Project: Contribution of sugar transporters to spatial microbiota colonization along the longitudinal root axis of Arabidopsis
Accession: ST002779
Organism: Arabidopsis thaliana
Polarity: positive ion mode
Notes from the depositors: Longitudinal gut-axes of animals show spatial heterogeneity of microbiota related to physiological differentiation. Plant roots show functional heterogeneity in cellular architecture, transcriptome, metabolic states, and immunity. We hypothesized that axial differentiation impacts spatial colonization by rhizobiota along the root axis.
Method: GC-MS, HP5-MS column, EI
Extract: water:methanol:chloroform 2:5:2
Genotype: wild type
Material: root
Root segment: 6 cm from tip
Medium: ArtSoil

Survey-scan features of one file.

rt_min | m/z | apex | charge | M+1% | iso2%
18.12 | 413.043 | 1.3e4 | 1 | 42 | -
18.12 | 268.987 | 1.2e4 | - | - | -
18.12 | 145.081 | 1.2e4 | - | - | -
18.12 | 299.055 | 1.2e4 | 1 | 25 | 19
18.12 | 359.051 | 1.2e4 | - | - | -
18.12 | 328.956 | 1.1e4 | 1 | 24 | 10
18.12 | 248.981 | 1.1e4 | - | - | -
18.12 | 225.039 | 1.0e4 | - | - | -
18.12 | 191.024 | 1.0e4 | - | - | -
18.12 | 131.063 | 1.0e4 | 1 | 17 | -
18.12 | 487.060 | 9.9e3 | - | - | -
18.12 | 532.974 | 9.7e3 | 1 | 52 | -
18.12 | 594.922 | 9.5e3 | 1 | 51 | 41
18.12 | 725.140 | 9.4e3 | - | - | -
18.12 | 384.953 | 9.3e3 | 1 | 36 | 34
18.12 | 726.139 | 7.5e3 | 1 | 73 | 38
18.12 | 563.056 | 7.4e3 | 1 | 54 | 48
18.12 | 473.010 | 7.2e3 | 1 | 48 | -
18.12 | 322.997 | 7.1e3 | - | - | -
18.12 | 353.076 | 6.6e3 | - | - | -
18.12 | 651.121 | 6.5e3 | 1 | 63 | 50
18.12 | 117.024 | 6.3e3 | 1 | 14 | -
18.12 | 382.965 | 5.8e3 | 1 | 41 | -
18.12 | 150.049 | 5.6e3 | - | - | -
18.12 | 577.104 | 5.6e3 | 1 | 56 | 47
18.12 | 488.061 | 5.4e3 | - | - | -
18.12 | 592.939 | 5.3e3 | 1 | 55 | -
18.12 | 250.981 | 5.1e3 | 1 | 29 | -
18.12 | 549.006 | 5.1e3 | 1 | 51 | 38
18.12 | 608.971 | 4.9e3 | 1 | 57 | 48
18.12 | 345.002 | 4.4e3 | - | - | -
18.12 | 129.054 | 3.6e3 | - | - | -
18.12 | 193.012 | 3.6e3 | - | - | -
18.12 | 456.979 | 3.4e3 | 1 | 46 | -
18.12 | 516.946 | 3.4e3 | 1 | 43 | -
18.12 | 87.060 | 3.0e3 | - | - | -
18.12 | 235.092 | 3.0e3 | - | - | -
18.12 | 189.015 | 3.0e3 | - | - | -
18.12 | 547.023 | 2.9e3 | 1 | 55 | -
18.12 | 331.146 | 1.8e4 | 1 | 32 | 19
18.12 | 280.064 | 6.7e3 | - | - | -
18.12 | 518.930 | 6.5e3 | 1 | 47 | 51
18.12 | 319.147 | 6.3e3 | 1 | 33 | 15
18.12 | 206.049 | 5.5e3 | - | - | -
18.12 | 421.194 | 5.5e3 | 1 | 34 | 24
18.12 | 307.146 | 4.9e3 | 1 | 34 | -
18.12 | 103.054 | 4.6e3 | - | - | -
18.12 | 210.022 | 3.2e3 | - | - | -
18.12 | 262.122 | 2.9e3 | - | - | -
18.13 | 217.099 | 2.4e4 | 1 | 22 | 23
18.13 | 191.084 | 2.0e4 | 1 | 20 | 11
18.13 | 205.091 | 1.3e4 | - | - | -
18.13 | 259.108 | 6.8e3 | - | - | -
18.13 | 305.132 | 4.9e3 | - | - | -
18.13 | 262.119 | 4.2e3 | - | - | -
18.13 | 169.062 | 3.2e3 | - | - | -
18.13 | 91.051 | 1.1e4 | 1 | 11 | 7
18.13 | 189.068 | 4.4e3 | - | - | -
18.13 | 204.093 | 2.4e4 | - | - | -
18.25 | 117.033 | 5.1e3 | - | - | -
18.29 | 217.097 | 1.3e4 | 1 | 24 | -
18.29 | 191.086 | 6.6e3 | - | - | -
18.29 | 331.146 | 5.4e3 | - | - | -
18.29 | 319.147 | 3.9e3 | 1 | 32 | 17
18.29 | 307.145 | 3.6e3 | 1 | 26 | 14
18.29 | 205.099 | 3.4e3 | - | - | -
18.29 | 262.118 | 2.9e3 | 1 | 25 | 15
18.34 | 319.145 | 3.2e3 | 1 | 34 | -
18.34 | 331.146 | 4.4e3 | - | - | -
18.34 | 103.053 | 3.3e3 | - | - | -
18.34 | 307.145 | 3.0e3 | 1 | 27 | -
18.37 | 204.093 | 2.2e4 | 1 | 23 | 10
18.37 | 217.096 | 1.2e4 | - | - | -
18.37 | 361.156 | 1.2e4 | 1 | 29 | 17
18.37 | 169.062 | 8.2e3 | 1 | 16 | -
18.37 | 182.070 | 7.5e3 | - | - | -
18.37 | 183.076 | 4.2e3 | - | - | -
18.37 | 362.156 | 3.8e3 | - | - | -
18.41 | 197.057 | 5.2e3 | - | - | -
18.41 | 331.146 | 4.9e3 | 1 | 35 | 20
18.41 | 270.100 | 3.5e3 | - | - | -
18.41 | 78.029 | 4.2e3 | - | - | -
18.43 | 315.093 | 2.9e4 | 1 | 28 | 14
18.43 | 389.118 | 8.1e3 | 1 | 33 | 16
18.43 | 749.259 | 3.1e3 | 1 | 67 | 47
18.43 | 305.133 | 3.1e3 | - | - | -
18.43 | 433.191 | 2.9e3 | - | - | -
18.43 | 299.062 | 2.4e4 | 1 | 26 | 15
18.43 | 387.130 | 1.9e4 | 1 | 34 | -
18.43 | 191.086 | 6.6e3 | 1 | 21 | 12
18.46 | 105.031 | 1.2e4 | - | - | -
18.46 | 77.029 | 4.7e3 | - | - | -
18.46 | 217.097 | 2.3e4 | 1 | 26 | 10
18.49 | 78.029 | 4.0e3 | - | - | -
18.50 | 78.032 | 4.2e3 | - | - | -
18.52 | 355.058 | 2.9e3 | 1 | 39 | 23
18.52 | 221.078 | 1.3e4 | 1 | 21 | 13
18.52 | 295.093 | 7.0e3 | - | - | -
18.52 | 369.111 | 5.3e3 | - | - | -
18.53 | 361.157 | 3.2e3 | - | - | -
18.53 | 341.006 | 3.0e3 | - | - | -
18.53 | 204.093 | 8.5e3 | - | - | -
18.54 | 217.091 | 7.8e3 | - | - | -
18.83 | 221.078 | 5.7e3 | 1 | 26 | -
18.84 | 217.093 | 1.2e4 | - | - | -
18.84 | 361.157 | 1.1e4 | 1 | 30 | 19
18.85 | 166.064 | 1.2e4 | 1 | 17 | -
18.89 | 407.160 | 3.7e3 | 1 | 26 | 18
18.89 | 289.120 | 4.2e3 | 1 | 25 | 23
18.92 | 97.098 | 7.9e3 | 1 | 10 | -
18.92 | 69.068 | 5.9e3 | - | - | -
18.92 | 93.035 | 5.4e3 | - | - | -
18.92 | 111.113 | 4.1e3 | - | - | -
18.92 | 89.039 | 3.4e3 | 1 | 12 | -
18.92 | 91.053 | 3.3e3 | - | - | -
18.92 | 61.009 | 3.2e3 | - | - | -
18.92 | 273.125 | 1.9e4 | 1 | 25 | 11
18.92 | 363.172 | 1.6e4 | 1 | 36 | 16
18.92 | 191.086 | 1.2e4 | 1 | 19 | 8
18.92 | 117.069 | 1.1e4 | 1 | 16 | 8
18.92 | 319.148 | 8.6e3 | 1 | 30 | 16
18.92 | 157.064 | 7.1e3 | 1 | 12 | -
18.92 | 257.095 | 7.1e3 | 1 | 28 | -
18.92 | 83.083 | 6.1e3 | 1 | 13 | -
18.92 | 401.370 | 5.9e3 | 1 | 31 | -
18.92 | 155.083 | 5.8e3 | - | - | -
18.92 | 103.054 | 5.5e3 | 1 | 15 | -
18.92 | 183.078 | 5.4e3 | 1 | 16 | -
18.92 | 189.070 | 4.6e3 | - | - | -
18.92 | 231.115 | 4.4e3 | - | - | -
18.92 | 73.122 | 3.7e3 | - | - | -
18.92 | 115.054 | 3.6e3 | - | - | -
18.92 | 71.083 | 3.1e3 | - | - | -
18.92 | 101.039 | 3.0e3 | - | - | -
18.92 | 143.048 | 2.9e3 | - | - | -
18.92 | 362.162 | 2.9e3 | - | - | -
18.93 | 245.129 | 4.7e3 | - | - | -
18.93 | 219.099 | 3.4e3 | - | - | -
18.98 | 78.034 | 5.4e3 | - | - | -
18.99 | 361.157 | 2.1e4 | 1 | 33 | 19
18.99 | 172.110 | 1.3e4 | 1 | 17 | 5
18.99 | 169.063 | 7.9e3 | 1 | 16 | 11
18.99 | 129.067 | 6.8e3 | - | - | -
18.99 | 129.033 | 4.6e3 | - | - | -
18.99 | 133.011 | 4.0e3 | - | - | -
18.99 | 84.079 | 1.0e4 | - | - | -
18.99 | 243.114 | 5.7e3 | - | - | -
18.99 | 271.109 | 5.1e3 | - | - | -
18.99 | 189.070 | 4.9e3 | 1 | 23 | -
18.99 | 319.147 | 4.8e3 | 1 | 34 | 19
18.99 | 305.133 | 3.1e3 | - | - | -
18.99 | 82.064 | 3.0e3 | - | - | -
18.99 | 117.033 | 4.0e3 | - | - | -
19.00 | 219.099 | 4.8e3 | - | - | -
19.00 | 191.082 | 4.7e3 | - | - | -
19.01 | 225.041 | 9.2e3 | - | - | -
19.01 | 191.022 | 8.5e3 | - | - | -
19.01 | 250.983 | 4.5e3 | 1 | 27 | -
19.01 | 382.966 | 4.3e3 | - | - | -
19.01 | 564.063 | 3.4e3 | - | - | -
19.01 | 210.022 | 3.3e3 | - | - | -
19.01 | 360.051 | 3.1e3 | - | - | -
19.01 | 208.028 | 2.8e4 | - | - | -
19.01 | 265.019 | 2.7e4 | 1 | 28 | -
19.01 | 398.996 | 2.5e4 | 1 | 41 | -
19.01 | 460.943 | 2.4e4 | 1 | 43 | 31
19.01 | 474.992 | 2.0e4 | 1 | 47 | 36
19.01 | 279.064 | 1.9e4 | - | - | -
19.01 | 209.023 | 1.9e4 | 1 | 16 | -
19.01 | 339.031 | 1.9e4 | 1 | 37 | -
19.01 | 489.044 | 1.8e4 | 1 | 44 | 33
19.01 | 205.052 | 1.6e4 | - | - | -
19.01 | 534.960 | 1.5e4 | 1 | 52 | 39
19.01 | 267.994 | 1.5e4 | - | - | -
19.01 | 359.054 | 1.4e4 | - | - | -
19.01 | 458.962 | 1.4e4 | 1 | 44 | -
19.01 | 327.960 | 1.3e4 | - | - | -
19.01 | 268.988 | 1.2e4 | - | - | -
19.01 | 131.031 | 1.1e4 | 1 | 15 | -
19.01 | 145.082 | 9.9e3 | - | - | -
19.01 | 133.044 | 9.8e3 | - | - | -
19.01 | 413.045 | 9.2e3 | - | - | -
19.01 | 532.976 | 9.1e3 | 1 | 48 | -
19.01 | 191.026 | 9.0e3 | - | - | -
19.01 | 328.957 | 8.9e3 | 1 | 25 | 8
19.01 | 131.064 | 8.4e3 | - | - | -
19.01 | 299.057 | 8.1e3 | - | - | -
19.01 | 487.062 | 7.8e3 | 1 | 46 | -
19.01 | 384.956 | 6.9e3 | 1 | 39 | 39
19.01 | 594.924 | 6.8e3 | 1 | 57 | 45
19.01 | 799.159 | 6.5e3 | - | - | -
19.01 | 280.065 | 6.5e3 | - | - | -
19.01 | 353.079 | 6.3e3 | - | - | -
19.01 | 322.999 | 6.1e3 | 1 | 28 | -
19.01 | 473.012 | 6.0e3 | - | - | -
19.01 | 563.062 | 5.6e3 | - | - | -
19.01 | 285.035 | 5.4e3 | - | - | -
19.01 | 117.022 | 5.2e3 | - | - | -
19.01 | 549.008 | 4.9e3 | 1 | 55 | 38
19.01 | 518.932 | 4.9e3 | 1 | 55 | 49
19.01 | 206.055 | 4.6e3 | - | - | -
19.01 | 150.050 | 4.6e3 | - | - | -
19.01 | 414.047 | 4.2e3 | - | - | -
19.01 | 345.003 | 3.5e3 | - | - | -
19.01 | 608.973 | 3.5e3 | 1 | 47 | 41
19.01 | 474.013 | 3.3e3 | - | - | -
19.01 | 193.013 | 3.2e3 | - | - | -
19.01 | 581.104 | 3.0e3 | 1 | 45 | -
19.01 | 592.944 | 3.0e3 | 1 | 60 | -
19.01 | 248.983 | 7.7e3 | - | - | -
19.01 | 382.969 | 4.7e3 | - | - | -
19.01 | 561.077 | 3.3e3 | - | - | -
19.08 | 361.157 | 3.6e3 | 1 | 33 | -
19.16 | 361.156 | 7.5e3 | 1 | 38 | 19
19.17 | 204.093 | 1.6e4 | 1 | 23 | 11
19.17 | 217.095 | 1.5e4 | - | - | -
19.17 | 331.147 | 1.3e4 | 1 | 33 | 21
19.17 | 183.077 | 1.2e4 | 1 | 17 | -
19.17 | 173.057 | 5.1e3 | 1 | 10 | 10
19.17 | 189.070 | 4.7e3 | 1 | 21 | -
19.17 | 191.085 | 4.6e3 | - | - | -
19.17 | 129.032 | 4.0e3 | - | - | -
19.17 | 103.052 | 3.4e3 | - | - | -
19.17 | 218.103 | 4.8e3 | - | - | -
19.17 | 219.111 | 4.8e3 | - | - | -
19.17 | 233.094 | 4.8e3 | - | - | -
19.17 | 169.063 | 4.5e3 | 1 | 19 | -
19.17 | 129.066 | 3.8e3 | - | - | -
19.22 | 217.086 | 9.8e3 | - | - | -
19.22 | 371.287 | 6.0e3 | 1 | 28 | -
19.22 | 450.197 | 3.5e3 | 1 | 45 | 28
19.24 | 331.147 | 3.2e3 | - | - | -
19.34 | 133.011 | 3.1e3 | - | - | -
19.35 | 361.157 | 5.4e3 | 1 | 30 | 17
19.35 | 254.108 | 4.1e3 | - | - | -
19.40 | 295.092 | 4.6e3 | - | - | -
19.40 | 369.111 | 3.6e3 | 1 | 33 | 21
19.41 | 221.078 | 9.3e3 | 1 | 21 | 15
19.44 | 219.112 | 4.2e3 | - | - | -
19.45 | 117.068 | 4.2e3 | 1 | 16 | -
19.45 | 535.208 | 3.5e3 | 1 | 46 | 27
19.45 | 129.066 | 3.1e3 | - | - | -
19.47 | 117.033 | 1.6e4 | 1 | 11 | -
19.47 | 397.338 | 8.4e3 | 1 | 33 | 11
19.47 | 129.034 | 7.6e3 | - | - | -
19.47 | 412.361 | 3.1e3 | 1 | 29 | -
19.48 | 217.089 | 8.6e3 | - | - | -
19.53 | 133.011 | 2.9e3 | - | - | -
19.64 | 221.078 | 7.3e3 | 1 | 25 | 16
19.64 | 361.157 | 3.5e3 | - | - | -
19.65 | 204.093 | 8.5e3 | - | - | -
19.65 | 227.102 | 4.6e3 | 1 | 21 | 19
19.70 | 217.088 | 7.9e3 | - | - | -
19.78 | 217.085 | 7.5e3 | - | - | -
19.80 | 253.008 | 4.4e3 | - | - | -
19.84 | 383.162 | 4.1e3 | - | - | -
19.84 | 134.011 | 3.0e4 | - | - | -
19.84 | 242.105 | 2.9e4 | - | - | -
19.84 | 156.071 | 2.9e4 | - | - | -
19.84 | 304.141 | 2.9e4 | - | - | -
19.84 | 228.120 | 2.8e4 | - | - | -
19.84 | 72.037 | 2.5e4 | - | - | -
19.84 | 101.003 | 2.3e4 | - | - | -
19.84 | 140.060 | 2.3e4 | - | - | -
19.84 | 360.149 | 2.2e4 | - | - | -
19.84 | 364.424 | 2.2e4 | - | - | -
19.84 | 377.154 | 2.1e4 | - | - | -
19.84 | 115.047 | 2.0e4 | - | - | -
19.84 | 277.138 | 1.9e4 | - | - | -
19.84 | 77.023 | 1.9e4 | - | - | -
19.84 | 202.084 | 1.8e4 | - | - | -
19.84 | 467.201 | 1.8e4 | 1 | 45 | 30
19.84 | 119.023 | 1.8e4 | - | - | -
19.84 | 83.045 | 1.8e4 | - | - | -
19.84 | 359.141 | 1.8e4 | - | - | -
19.84 | 375.164 | 1.7e4 | - | - | -
19.84 | 83.013 | 1.7e4 | - | - | -
19.84 | 481.215 | 1.6e4 | 1 | 46 | 26
19.84 | 379.152 | 1.5e4 | - | - | -
19.84 | 187.072 | 1.4e4 | - | - | -
19.84 | 184.048 | 1.3e4 | - | - | -
19.84 | 381.165 | 1.3e4 | - | - | -
19.84 | 263.099 | 1.3e4 | 1 | 26 | -
19.84 | 125.039 | 1.3e4 | - | - | -
19.84 | 182.068 | 1.3e4 | - | - | -
19.84 | 378.158 | 1.2e4 | - | - | -
19.84 | 97.029 | 1.2e4 | - | - | -
19.84 | 343.143 | 1.2e4 | - | - | -
19.84 | 114.044 | 1.2e4 | - | - | -
19.84 | 270.102 | 1.1e4 | - | - | -
19.84 | 310.117 | 1.1e4 | 2 | 48 | -
19.84 | 287.105 | 1.0e4 | - | - | -
19.84 | 87.024 | 1.0e4 | - | - | -
19.84 | 449.190 | 1.0e4 | - | - | -
19.84 | 278.125 | 9.3e3 | - | - | -
19.84 | 128.057 | 8.9e3 | - | - | -
19.84 | 405.161 | 8.8e3 | - | - | -
19.84 | 213.072 | 8.2e3 | - | - | -
19.84 | 99.055 | 8.1e3 | - | - | -
19.84 | 211.069 | 8.0e3 | - | - | -
19.84 | 391.165 | 8.0e3 | - | - | -
19.84 | 78.035 | 7.9e3 | - | - | -
19.84 | 323.145 | 7.4e3 | - | - | -
19.84 | 60.030 | 7.4e3 | - | - | -
19.84 | 288.112 | 7.3e3 | - | - | -
19.84 | 249.101 | 7.0e3 | - | - | -
19.84 | 421.189 | 6.9e3 | - | - | -
19.84 | 67.016 | 6.2e3 | - | - | -
19.84 | 344.146 | 5.6e3 | - | - | -
19.84 | 475.201 | 5.5e3 | - | - | -
19.84 | 417.144 | 5.5e3 | - | - | -
19.84 | 73.330 | 5.1e3 | - | - | -
19.84 | 329.121 | 5.0e3 | - | - | -
19.84 | 195.071 | 4.9e3 | - | - | -
19.84 | 71.020 | 4.9e3 | - | - | -
19.84 | 126.043 | 4.7e3 | - | - | -
19.84 | 330.136 | 4.6e3 | - | - | -
19.84 | 95.041 | 4.6e3 | - | - | -
19.84 | 395.172 | 4.5e3 | - | - | -
19.84 | 217.556 | 4.5e3 | - | - | -
19.84 | 165.074 | 4.5e3 | - | - | -
19.84 | 407.170 | 4.3e3 | - | - | -
19.84 | 635.250 | 4.0e3 | - | - | -
19.84 | 311.114 | 3.9e3 | - | - | -
19.84 | 91.054 | 2.6e4 | - | - | -
19.84 | 256.087 | 2.6e4 | - | - | -
19.84 | 370.113 | 2.5e4 | - | - | -
19.84 | 265.100 | 2.5e4 | 1 | 27 | -
19.84 | 275.107 | 2.4e4 | 1 | 23 | -
19.84 | 76.029 | 2.3e4 | - | - | -
19.84 | 239.055 | 2.1e4 | 1 | 21 | -
19.84 | 167.053 | 2.0e4 | - | - | -
19.84 | 99.024 | 2.0e4 | - | - | -
19.84 | 433.192 | 1.9e4 | 1 | 46 | -
19.84 | 135.021 | 1.9e4 | - | - | -
19.84 | 455.203 | 1.8e4 | - | - | -
19.84 | 161.075 | 1.8e4 | - | - | -
19.84 | 371.113 | 1.8e4 | - | - | -
19.84 | 335.145 | 1.7e4 | 1 | 32 | -
19.84 | 132.040 | 1.6e4 | - | - | -
19.84 | 102.045 | 1.6e4 | - | - | -
19.84 | 154.073 | 1.6e4 | - | - | -
19.84 | 85.040 | 1.6e4 | - | - | -
19.84 | 489.047 | 1.5e4 | - | - | -
19.84 | 61.011 | 1.5e4 | - | - | -
19.84 | 67.052 | 1.2e4 | - | - | -
19.84 | 261.107 | 1.1e4 | - | - | -
19.84 | 301.120 | 1.1e4 | - | - | -
19.84 | 393.166 | 1.0e4 | - | - | -
19.84 | 376.163 | 9.7e3 | - | - | -
19.84 | 87.058 | 9.7e3 | - | - | -
19.84 | 565.253 | 9.1e3 | 1 | 53 | -
19.84 | 284.112 | 8.9e3 | - | - | -
19.84 | 194.085 | 8.0e3 | - | - | -
19.84 | 384.958 | 7.7e3 | - | - | -
19.84 | 269.093 | 7.7e3 | - | - | -
19.84 | 372.115 | 7.4e3 | - | - | -
19.84 | 367.320 | 7.1e3 | - | - | -
19.84 | 380.156 | 7.0e3 | - | - | -
19.84 | 315.118 | 6.5e3 | - | - | -
19.84 | 394.168 | 6.1e3 | - | - | -
19.84 | 382.165 | 6.1e3 | - | - | -
19.84 | 382.969 | 5.7e3 | - | - | -
19.84 | 65.037 | 5.7e3 | - | - | -
19.84 | 418.023 | 5.3e3 | - | - | -
19.84 | 456.200 | 5.2e3 | - | - | -
19.84 | 88.033 | 5.1e3 | - | - | -
19.84 | 525.221 | 5.1e3 | - | - | -
19.84 | 406.165 | 4.7e3 | - | - | -
19.84 | 351.143 | 4.5e3 | - | - | -
19.84 | 518.937 | 4.4e3 | - | - | -
19.84 | 723.286 | 4.1e3 | - | - | -
19.84 | 73.373 | 4.1e3 | - | - | -
19.84 | 385.954 | 4.0e3 | - | - | -
19.84 | 474.015 | 3.8e3 | - | - | -
19.84 | 82.072 | 3.8e3 | - | - | -
19.84 | 386.956 | 3.7e3 | - | - | -
19.84 | 488.063 | 3.6e3 | - | - | -
19.84 | 162.074 | 3.6e3 | - | - | -
19.84 | 680.307 | 3.4e3 | - | - | -
19.84 | 422.187 | 3.3e3 | - | - | -
19.85 | 296.097 | 2.9e4 | - | - | -
19.85 | 209.025 | 2.7e4 | - | - | -
19.85 | 577.110 | 2.4e4 | 1 | 55 | 46
19.85 | 398.997 | 2.4e4 | 1 | 42 | -
19.85 | 265.020 | 2.3e4 | - | - | -
19.85 | 460.943 | 2.1e4 | 1 | 47 | 35
19.85 | 367.152 | 2.0e4 | - | - | -
19.85 | 474.993 | 1.9e4 | 1 | 45 | 36
19.85 | 297.095 | 1.8e4 | 1 | 26 | -
19.85 | 339.031 | 1.8e4 | - | - | -
19.85 | 489.044 | 1.7e4 | 1 | 48 | 34
19.85 | 440.365 | 1.6e4 | - | - | -
19.85 | 433.074 | 1.6e4 | 1 | 36 | -
19.85 | 534.958 | 1.5e4 | 1 | 48 | 38
19.85 | 284.042 | 1.3e4 | - | - | -
19.85 | 458.963 | 1.3e4 | 1 | 47 | -
19.85 | 327.962 | 1.3e4 | - | - | -
19.85 | 651.126 | 1.2e4 | 1 | 62 | 51
19.85 | 225.046 | 1.2e4 | - | - | -
